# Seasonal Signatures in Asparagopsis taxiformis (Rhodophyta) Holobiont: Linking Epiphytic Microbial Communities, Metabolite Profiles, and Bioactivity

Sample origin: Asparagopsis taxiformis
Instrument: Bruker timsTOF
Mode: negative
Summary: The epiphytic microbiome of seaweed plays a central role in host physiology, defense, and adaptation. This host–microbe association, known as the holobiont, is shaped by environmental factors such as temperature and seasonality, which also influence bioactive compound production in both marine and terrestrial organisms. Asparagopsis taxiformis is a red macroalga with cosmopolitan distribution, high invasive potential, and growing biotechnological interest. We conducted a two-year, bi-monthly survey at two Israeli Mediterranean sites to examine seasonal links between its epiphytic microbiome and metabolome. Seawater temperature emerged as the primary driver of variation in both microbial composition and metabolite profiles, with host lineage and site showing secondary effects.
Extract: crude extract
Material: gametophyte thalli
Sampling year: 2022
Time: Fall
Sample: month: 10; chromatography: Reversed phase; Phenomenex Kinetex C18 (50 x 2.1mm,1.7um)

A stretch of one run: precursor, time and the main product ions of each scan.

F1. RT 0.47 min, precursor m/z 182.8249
    124.0077	116
    124.9915	483
    126.9047	182
    145.0634	43
    146.0448	38
    154.9230	54
    180.8275	322
    180.8399	67
    182.8251	999

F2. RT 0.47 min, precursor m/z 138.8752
    138.8764	999

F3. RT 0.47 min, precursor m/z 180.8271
    180.8266	999

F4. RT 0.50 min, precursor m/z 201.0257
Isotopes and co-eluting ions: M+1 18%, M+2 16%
    113.0465	926
    157.0364	999
    201.0245	385

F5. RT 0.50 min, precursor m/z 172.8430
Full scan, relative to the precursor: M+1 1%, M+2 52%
    128.8929	999
    172.8429	664

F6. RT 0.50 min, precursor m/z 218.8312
    126.9048	331
    172.8429	999
    174.8409	630
    192.9905	146

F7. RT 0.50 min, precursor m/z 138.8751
    138.8747	999

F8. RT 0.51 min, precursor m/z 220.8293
    126.9051	641
    141.0173	38
    146.9491	74
    174.8414	999
    174.8821	31
    192.9905	218
    194.9877	93
    218.8308	47

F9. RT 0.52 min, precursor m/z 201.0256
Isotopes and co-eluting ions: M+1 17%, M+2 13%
    113.0468	382
    120.9080	146
    126.9053	212
    157.0362	999

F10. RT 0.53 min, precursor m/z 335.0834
    101.0247	634
    126.9059	999
    136.8765	460
    141.0238	408
    184.8636	704
    198.8859	591
    204.9901	321
    244.9493	339
    253.0922	878
    275.0620	712
    293.0700	408

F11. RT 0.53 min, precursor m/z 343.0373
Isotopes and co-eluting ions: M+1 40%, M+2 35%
    126.9044	66
    138.0203	42
    157.0357	117
    158.0375	44
    178.9760	52
    198.8831	97
    200.8808	83
    200.9950	34
    201.0245	999
    202.0273	159
    203.0235	53
    216.9593	68
    218.8315	75
    240.9196	61

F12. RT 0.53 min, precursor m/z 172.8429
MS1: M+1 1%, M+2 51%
    128.8932	999

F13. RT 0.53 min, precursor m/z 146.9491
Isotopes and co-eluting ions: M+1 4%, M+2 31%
    102.0552	999

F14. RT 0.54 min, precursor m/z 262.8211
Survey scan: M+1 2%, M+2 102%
    126.9050	999
    218.8312	571
    220.8296	96

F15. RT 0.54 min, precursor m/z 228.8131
    112.0414	51
    124.9913	264
    126.9051	999
    132.8862	38
    146.0465	34
    151.0391	72
    168.0277	35
    170.9130	42
    227.2092	56
    228.8126	245

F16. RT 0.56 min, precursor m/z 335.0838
    110.9264	611
    125.0091	485
    134.9715	359
    141.0033	999
    153.9411	369
    176.9827	524
    252.9371	534
    253.0942	892
    275.0645	776
    293.0684	378

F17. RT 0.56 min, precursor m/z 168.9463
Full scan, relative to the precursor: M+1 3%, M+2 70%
    153.0098	999

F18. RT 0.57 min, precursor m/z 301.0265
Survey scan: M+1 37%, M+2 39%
    115.0270	175
    126.9044	165
    157.0367	114
    159.0151	999
    160.0149	201
    172.9395	104
    182.9385	99
    193.8787	99
    201.0263	208
    203.0291	119
    218.0040	97
    220.8305	125
    221.8733	325
    223.8723	140

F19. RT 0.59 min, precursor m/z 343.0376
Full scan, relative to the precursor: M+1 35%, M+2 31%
    126.9046	36
    157.0366	167
    200.8820	44
    201.0251	999
    202.0250	61
    203.0239	66
    219.0032	34

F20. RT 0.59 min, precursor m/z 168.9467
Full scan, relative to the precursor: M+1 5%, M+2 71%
    110.9271	999

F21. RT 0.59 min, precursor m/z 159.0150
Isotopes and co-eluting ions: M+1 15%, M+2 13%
    115.0237	999

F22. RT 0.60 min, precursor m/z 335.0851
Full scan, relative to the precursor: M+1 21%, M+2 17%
    119.0352	915
    125.0102	999
    141.0042	872
    161.0482	591
    275.0635	619

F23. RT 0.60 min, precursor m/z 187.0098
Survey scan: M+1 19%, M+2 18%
    141.0044	999

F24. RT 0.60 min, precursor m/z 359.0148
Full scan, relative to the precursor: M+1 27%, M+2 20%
    134.9696	164
    173.0137	157
    176.9817	107
    196.7715	102
    201.0250	416
    217.0026	999
    317.0065	107

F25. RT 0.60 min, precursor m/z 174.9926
    132.9821	999

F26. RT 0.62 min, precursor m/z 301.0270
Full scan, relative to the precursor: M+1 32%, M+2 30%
    115.0244	183
    157.0352	94
    159.0148	999
    160.0162	206
    175.9548	91
    193.8786	110
    201.0252	488
    202.0266	169
    221.8742	91

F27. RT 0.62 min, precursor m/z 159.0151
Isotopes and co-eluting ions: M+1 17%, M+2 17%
    115.0334	999

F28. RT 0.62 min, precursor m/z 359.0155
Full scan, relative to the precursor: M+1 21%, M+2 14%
    134.9841	136
    156.9768	136
    173.0129	159
    174.9953	184
    201.0264	575
    217.0014	999
    276.9832	181

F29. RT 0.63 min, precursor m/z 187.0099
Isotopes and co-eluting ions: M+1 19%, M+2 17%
    126.9054	579
    141.0057	887
    143.0201	812
    144.0223	401
    159.0130	999

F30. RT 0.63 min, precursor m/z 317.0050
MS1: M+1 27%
    159.0139	742
    174.9919	416
    210.9059	345
    217.0057	999
    298.9942	380

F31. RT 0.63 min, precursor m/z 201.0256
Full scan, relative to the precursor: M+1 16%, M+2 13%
    113.0456	354
    116.0289	76
    157.0363	999
    201.0243	100

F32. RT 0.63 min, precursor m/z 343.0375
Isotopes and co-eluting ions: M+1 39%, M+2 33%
    157.0356	201
    201.0251	999
    202.0267	143
    203.0250	37

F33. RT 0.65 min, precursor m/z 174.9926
    132.9811	999

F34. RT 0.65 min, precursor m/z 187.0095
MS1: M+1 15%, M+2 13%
    116.0275	795
    126.9042	816
    143.0187	999

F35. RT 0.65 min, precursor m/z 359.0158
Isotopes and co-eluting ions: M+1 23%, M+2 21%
    174.9922	360
    201.0246	233
    217.0037	999
    218.0067	216
    276.9668	136

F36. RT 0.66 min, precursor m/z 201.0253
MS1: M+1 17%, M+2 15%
    113.0451	158
    157.0349	999
    158.0338	195

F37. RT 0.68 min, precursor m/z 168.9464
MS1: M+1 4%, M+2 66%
    168.9486	999

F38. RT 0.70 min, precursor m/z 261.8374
    126.9045	999
    218.8314	353

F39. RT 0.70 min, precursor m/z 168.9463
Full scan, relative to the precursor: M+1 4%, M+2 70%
    168.9467	999

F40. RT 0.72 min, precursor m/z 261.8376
    126.9046	999

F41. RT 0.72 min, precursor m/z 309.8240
    126.9057	999
    223.4072	227

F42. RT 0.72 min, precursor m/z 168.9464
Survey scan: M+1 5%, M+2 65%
    168.9479	999

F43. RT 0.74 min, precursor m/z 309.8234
    126.9051	999
    266.8176	416

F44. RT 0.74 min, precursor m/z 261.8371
    126.9057	999
    204.4482	217

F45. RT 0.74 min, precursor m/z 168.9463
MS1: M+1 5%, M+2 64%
    168.9462	999

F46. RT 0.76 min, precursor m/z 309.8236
    126.8923	184
    126.9046	999

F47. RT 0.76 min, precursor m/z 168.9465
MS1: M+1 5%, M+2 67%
    168.9467	999

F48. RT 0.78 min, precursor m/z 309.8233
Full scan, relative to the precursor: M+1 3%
    126.9045	999

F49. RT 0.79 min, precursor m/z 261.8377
    126.9055	999

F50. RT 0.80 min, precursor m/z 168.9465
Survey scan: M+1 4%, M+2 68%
    168.9480	999

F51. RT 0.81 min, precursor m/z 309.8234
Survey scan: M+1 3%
    126.9053	999
    231.9146	262
    252.9114	276

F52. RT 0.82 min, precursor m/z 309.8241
    126.9052	999

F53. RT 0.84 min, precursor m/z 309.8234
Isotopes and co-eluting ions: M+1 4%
    126.9037	999
    190.9168	263
    233.9153	296
    235.8878	263
    240.9024	276

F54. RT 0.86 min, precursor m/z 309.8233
    126.9038	999

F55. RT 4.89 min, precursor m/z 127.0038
    126.9049	999

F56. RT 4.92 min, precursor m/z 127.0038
    126.9045	999

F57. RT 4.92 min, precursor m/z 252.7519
    163.9632	999

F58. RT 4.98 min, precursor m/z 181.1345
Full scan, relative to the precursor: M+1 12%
    100.9731	999

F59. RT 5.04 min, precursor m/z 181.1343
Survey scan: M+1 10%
    100.9723	999

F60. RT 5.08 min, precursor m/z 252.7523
    119.0335	999

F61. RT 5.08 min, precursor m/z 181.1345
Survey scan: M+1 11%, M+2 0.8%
    140.9091	999

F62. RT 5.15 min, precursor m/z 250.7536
    188.9410	999

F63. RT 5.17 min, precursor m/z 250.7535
    162.9601	999

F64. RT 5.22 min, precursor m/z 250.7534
    162.9616	859
    188.9401	999

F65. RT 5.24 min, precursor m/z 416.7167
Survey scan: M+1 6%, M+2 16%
    158.9483	41
    160.9449	35
    204.8970	79
    250.7529	151
    252.7507	999
    254.7489	683
    312.9149	34

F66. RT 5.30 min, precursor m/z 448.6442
    116.9292	999

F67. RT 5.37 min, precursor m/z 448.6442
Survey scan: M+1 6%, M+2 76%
    386.8592	999

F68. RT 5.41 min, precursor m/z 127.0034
    110.1498	999

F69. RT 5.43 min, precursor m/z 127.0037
    126.9054	999

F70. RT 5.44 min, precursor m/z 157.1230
    116.9509	999

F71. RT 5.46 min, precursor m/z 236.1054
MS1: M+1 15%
    177.0920	999

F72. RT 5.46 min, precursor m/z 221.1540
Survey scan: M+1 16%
    205.1238	263
    221.1543	999

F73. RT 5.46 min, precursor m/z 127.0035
    126.9049	999

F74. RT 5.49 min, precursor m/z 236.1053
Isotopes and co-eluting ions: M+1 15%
    148.0518	377
    151.0755	581
    177.0947	540
    192.1169	999

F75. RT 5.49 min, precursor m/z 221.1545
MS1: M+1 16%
    220.9715	324
    221.1568	999

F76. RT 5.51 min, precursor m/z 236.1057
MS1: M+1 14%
    177.0923	999
    192.1154	999

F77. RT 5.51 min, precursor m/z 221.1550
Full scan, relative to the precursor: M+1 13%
    220.1479	531
    221.1551	999

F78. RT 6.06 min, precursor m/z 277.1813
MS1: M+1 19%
    205.1596	218
    277.1808	999

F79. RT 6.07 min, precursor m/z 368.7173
    209.1566	999

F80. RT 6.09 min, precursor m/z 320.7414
    126.9050	999

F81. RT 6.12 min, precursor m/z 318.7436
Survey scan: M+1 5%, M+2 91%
    151.0764	999

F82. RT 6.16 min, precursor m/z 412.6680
    126.9059	999

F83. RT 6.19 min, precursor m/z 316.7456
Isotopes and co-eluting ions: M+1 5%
    255.2365	999

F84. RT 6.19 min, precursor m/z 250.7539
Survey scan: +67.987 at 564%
    188.9397	999
    206.9455	983

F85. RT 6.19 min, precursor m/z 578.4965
    242.8309	60
    252.7521	577
    253.7546	45
    254.7497	999
    322.7406	72

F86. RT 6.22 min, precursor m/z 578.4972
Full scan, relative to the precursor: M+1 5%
    242.8306	70
    252.7512	545
    254.7495	999
    322.7377	80

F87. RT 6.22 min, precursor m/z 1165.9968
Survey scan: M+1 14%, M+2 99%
    182.8214	117
    318.7450	278
    320.7435	160
    568.5077	240
    570.5057	999
    572.5037	863
    574.4990	462
    672.4144	120
    674.4085	284
    1163.9960	382
    1165.9976	314
    1166.0048	351

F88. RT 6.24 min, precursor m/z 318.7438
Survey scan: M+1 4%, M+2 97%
    178.0869	999

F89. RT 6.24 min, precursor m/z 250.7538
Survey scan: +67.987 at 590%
    188.9383	999

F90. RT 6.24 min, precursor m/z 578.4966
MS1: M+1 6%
    242.8326	62
    252.7516	512
    254.7499	999
    322.7420	47

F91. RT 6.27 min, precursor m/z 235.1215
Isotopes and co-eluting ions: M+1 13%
    178.0953	790
    235.1185	999
